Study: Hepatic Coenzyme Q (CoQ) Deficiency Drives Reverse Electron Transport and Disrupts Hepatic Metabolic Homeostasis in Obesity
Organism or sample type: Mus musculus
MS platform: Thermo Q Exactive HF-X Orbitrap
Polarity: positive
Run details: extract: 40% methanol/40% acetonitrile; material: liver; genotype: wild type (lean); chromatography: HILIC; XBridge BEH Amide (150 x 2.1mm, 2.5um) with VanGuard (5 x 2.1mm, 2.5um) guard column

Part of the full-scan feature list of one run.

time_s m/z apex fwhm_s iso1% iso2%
594 164.991 4.5e4 16 - -
594 288.066 3.4e4 8 - -
594 187.000 3.3e4 7 - -
594 337.540 2.8e4 8 - -
594 369.005 2.6e4 7 - -
594 266.106 2.4e4 22 - -
594 162.969 2.4e4 10 - -
594 146.915 2.4e4 18 - -
594 346.132 2.2e4 16 - -
594 278.994 2.1e4 25 - -
594 105.934 2.0e4 15 - -
594 657.123 1.9e4 8 - -
594 282.048 1.9e4 18 - -
594 465.984 1.8e4 5 - -
595 307.083 2.4e5 9 20 -
595 147.977 1.5e5 24 - -
595 162.009 1.4e5 25 - -
595 233.994 9.7e4 9 - -
595 718.038 6.5e4 13 32 49
595 120.983 4.6e4 25 - -
595 227.035 3.7e4 98 - -
595 122.981 3.3e4 16 - -
595 194.965 3.3e4 10 - -
595 112.112 3.2e4 8 - -
595 472.001 2.8e4 9 - -
595 308.081 2.4e4 8 - -
595 145.414 2.3e4 17 - -
595 323.017 2.1e4 8 - -
595 105.974 2.1e4 24 - -
595 196.885 2.0e4 53 - -
595 229.034 1.9e4 79 - -
595 302.206 1.8e4 12 - -
596 240.056 1.9e5 35 12 41
596 146.949 6.7e4 8 - -
596 164.007 6.3e4 24 - -
596 220.895 6.2e4 35 - -
596 222.893 6.0e4 29 - -
596 712.019 5.2e4 10 29 64
596 133.134 2.7e4 141 - -
596 771.264 2.5e4 11 - -
596 147.045 2.2e4 24 - -
596 149.129 2.0e4 81 - -
598 192.888 7.8e4 64 - -
598 194.886 7.4e4 63 - -
598 104.953 3.7e4 16 - -
598 145.010 2.8e4 15 - -
598 144.955 2.4e4 25 - -
599 263.054 1.7e5 12 30 -
599 145.014 1.6e5 15 - -
599 147.013 7.6e4 17 - -
599 144.919 4.7e4 15 - -
599 393.155 3.5e4 7 - -
599 171.993 2.9e4 28 - -
599 175.123 2.7e4 223 - -
599 80.940 2.3e4 17 - -
599 80.050 2.2e4 20 - -
600 184.119 1.4e5 10 - -
600 228.037 1.0e5 15 - -
600 183.982 4.3e4 9 - -
600 268.030 3.4e4 15 - -
600 304.023 3.1e4 10 - -
600 212.105 2.7e4 10 - -
600 300.007 2.5e4 10 - -
600 287.087 2.1e4 7 - -
600 173.991 2.0e4 11 - -
600 219.109 1.9e4 15 - -
600 138.993 1.9e4 24 - -
602 222.029 2.4e5 15 - -
602 125.000 2.0e5 12 - -
602 284.033 1.9e5 13 10 -
602 389.121 1.6e5 7 - -
602 427.106 1.5e5 7 - -
602 264.048 1.2e5 12 - -
602 287.022 1.1e5 8 - -
602 265.887 5.7e4 37 - -
602 267.885 5.5e4 32 - -
602 449.088 5.3e4 7 - -
602 289.020 4.9e4 7 - -
602 324.846 4.8e4 147 - -
602 179.064 4.1e4 302 - -
602 673.072 3.2e4 23 - -
602 395.196 2.7e4 25 - -
602 326.014 2.2e4 10 - -
602 179.126 2.1e4 95 - -
603 185.071 1.8e5 12 8 -
603 263.050 1.7e5 11 30 -
603 242.126 7.9e4 7 - -
603 282.041 7.5e4 10 - -
603 304.098 4.8e4 10 - -
603 382.075 3.1e4 11 - -
603 187.004 2.7e4 63 - -
603 250.941 2.5e4 35 - -
603 451.143 2.1e4 8 - -
603 210.080 2.1e4 25 - -
604 86.097 1.9e5 12 - -
604 109.029 1.8e5 6 - -
604 340.028 1.5e5 12 - -
604 521.067 7.7e4 5 - -
604 466.085 7.5e4 6 - -
604 340.011 6.0e4 8 - -
604 543.049 5.3e4 5 - -
604 606.085 5.0e4 6 - -
604 252.940 2.9e4 30 - -
604 183.984 2.7e4 8 - -
604 122.097 2.6e4 150 - -
604 184.692 2.4e4 8 - -
604 184.034 2.3e4 9 - -
604 183.459 2.1e4 9 - -
604 260.053 1.8e4 6 - -
606 305.001 1.8e5 11 - -
606 85.029 4.6e4 6 - -
606 326.983 4.1e4 12 - -
606 380.987 3.3e4 6 - -
606 298.984 3.1e4 8 - -
606 691.061 3.0e4 28 - -
606 488.067 2.9e4 6 - -
606 273.921 2.2e4 16 - -
606 320.966 2.0e4 5 - -
607 145.014 1.0e5 12 - -
607 291.155 4.2e4 6 - -
607 362.010 4.0e4 13 - -
607 112.087 3.1e4 75 - -
607 464.114 2.0e4 10 - -
608 130.159 9.1e4 230 - -
608 308.069 5.1e4 16 - -
608 322.848 4.3e4 114 - -
608 291.130 3.8e4 7 - -
608 404.057 3.3e4 11 - -
608 208.181 2.7e4 98 - -
608 457.161 2.7e4 36 - -
608 144.919 2.6e4 12 - -
608 472.001 1.8e4 31 - -
609 311.102 1.8e5 7 - -
609 422.068 3.6e4 16 - -
609 145.046 2.9e4 15 - -
609 189.997 2.3e4 68 - -
609 479.150 2.1e4 12 - -
609 295.098 2.0e4 87 - -
611 276.940 9.1e4 149 - -
611 360.128 2.6e4 37 - -
611 333.084 2.2e4 7 - -
611 315.087 2.1e4 63 - -
611 572.236 2.0e4 17 - -
611 221.090 1.8e4 45 - -
612 212.897 1.2e5 151 - -
612 254.975 2.0e4 44 - -
612 303.087 1.8e4 40 - -
614 696.197 4.5e4 6 - -
614 235.061 2.1e4 40 - -
614 144.887 2.0e4 17 - -
614 344.114 1.8e4 37 - -
615 281.048 1.5e5 42 - -
615 214.895 2.9e4 91 - -
615 746.099 2.8e4 5 - -
616 263.038 6.4e4 37 - -
616 297.022 1.9e4 46 - -
616 403.151 1.8e4 24 - -
618 288.087 6.3e4 128 - -
618 177.124 4.5e4 30 - -
618 140.998 3.1e4 7 - -
618 144.919 2.0e4 66 - -
618 240.998 1.9e4 43 - -
619 405.010 1.1e5 12 - -
619 422.036 8.3e4 14 - -
619 196.073 4.6e4 15 - -
619 426.992 4.4e4 10 - -
619 210.074 2.3e4 39 - -
622 164.930 7.1e4 78 - -
622 133.076 1.8e4 93 - -
623 142.948 7.3e4 82 - -
624 144.102 3.4e4 8 - -
624 255.132 2.4e4 5 - -
626 220.926 2.1e4 59 - -
627 393.297 5.0e4 162 - -
627 186.912 3.8e4 69 - -
633 343.004 2.4e4 126 - -
633 333.058 2.3e4 13 - -
634 326.844 2.3e4 97 - -
635 655.170 7.1e4 8 25 -
635 144.951 4.3e4 18 - -
635 194.079 3.0e4 162 - -
635 374.858 2.0e4 85 - -
640 389.132 4.8e4 10 - -
640 348.110 4.5e4 7 - -
641 274.941 8.6e4 193 - -
641 129.052 5.2e4 156 - -
643 251.056 2.1e4 104 - -
644 278.938 2.1e4 102 - -
644 241.156 1.9e4 21 - -
647 234.918 1.7e5 170 - -
647 174.082 6.3e4 167 - -
647 340.882 2.4e4 127 - -
651 164.074 2.1e5 25 8 4
651 102.056 1.8e5 25 - -
653 179.035 7.1e4 25 - -
656 144.951 2.9e4 16 - -
657 250.094 4.8e4 27 - -
657 298.097 2.8e4 23 - -
657 145.015 2.7e4 16 - -
657 149.931 2.0e4 91 - -
